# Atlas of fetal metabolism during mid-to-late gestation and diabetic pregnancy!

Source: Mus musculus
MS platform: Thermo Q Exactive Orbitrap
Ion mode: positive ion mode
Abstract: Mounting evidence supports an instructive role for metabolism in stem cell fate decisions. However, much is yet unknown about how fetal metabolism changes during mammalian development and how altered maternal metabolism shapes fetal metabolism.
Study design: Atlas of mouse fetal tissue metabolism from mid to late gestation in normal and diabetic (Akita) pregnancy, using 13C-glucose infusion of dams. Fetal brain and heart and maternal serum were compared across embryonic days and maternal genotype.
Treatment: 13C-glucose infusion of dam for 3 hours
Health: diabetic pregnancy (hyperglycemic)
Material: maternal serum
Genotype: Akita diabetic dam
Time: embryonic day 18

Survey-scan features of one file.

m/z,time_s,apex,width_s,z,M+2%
261.1433,451,1.0e5,18,-,-
131.0365,451,8.9e4,21,-,-
521.2068,451,8.7e4,24,-,-
386.1636,451,8.1e4,24,-,-
774.0743,451,7.6e4,21,-,-
130.0339,454,3.6e5,23,-,-
130.0112,454,2.2e5,12,-,-
258.0742,454,1.4e5,18,-,-
268.1013,454,1.3e5,20,-,-
155.0419,454,1.2e5,15,-,-
508.1020,454,1.1e5,12,-,-
515.1865,454,9.5e4,18,-,-
173.0914,454,9.0e4,23,-,-
116.0341,454,7.8e4,18,-,-
126.0385,454,7.3e4,24,-,-
516.1902,454,5.4e4,21,-,-
161.1276,457,2.2e5,20,-,-
208.1172,457,1.3e5,35,-,-
204.1332,457,1.2e5,12,-,-
119.0895,457,6.4e4,118,-,-
363.1493,460,2.8e5,12,-,-
143.1178,460,1.1e5,15,-,-
326.1070,460,9.8e4,26,-,-
150.0668,460,9.3e4,36,-,-
714.3746,460,7.1e4,15,-,-
163.0708,460,6.9e4,15,-,-
172.0793,460,6.0e4,21,-,-
420.0907,463,2.7e5,14,-,-
189.0864,463,1.6e5,23,-,-
222.1066,463,1.5e5,23,-,-
265.0226,463,9.3e4,20,-,-
514.1166,466,4.0e5,15,1,-
73.4526,466,3.2e5,8,-,-
421.0746,466,2.5e5,12,-,-
393.5502,466,2.0e5,11,-,-
516.1230,466,1.7e5,11,-,-
292.1129,466,1.3e5,11,-,-
547.1170,466,1.3e5,18,-,-
346.0189,466,1.1e5,15,-,-
174.0666,466,6.4e4,14,-,-
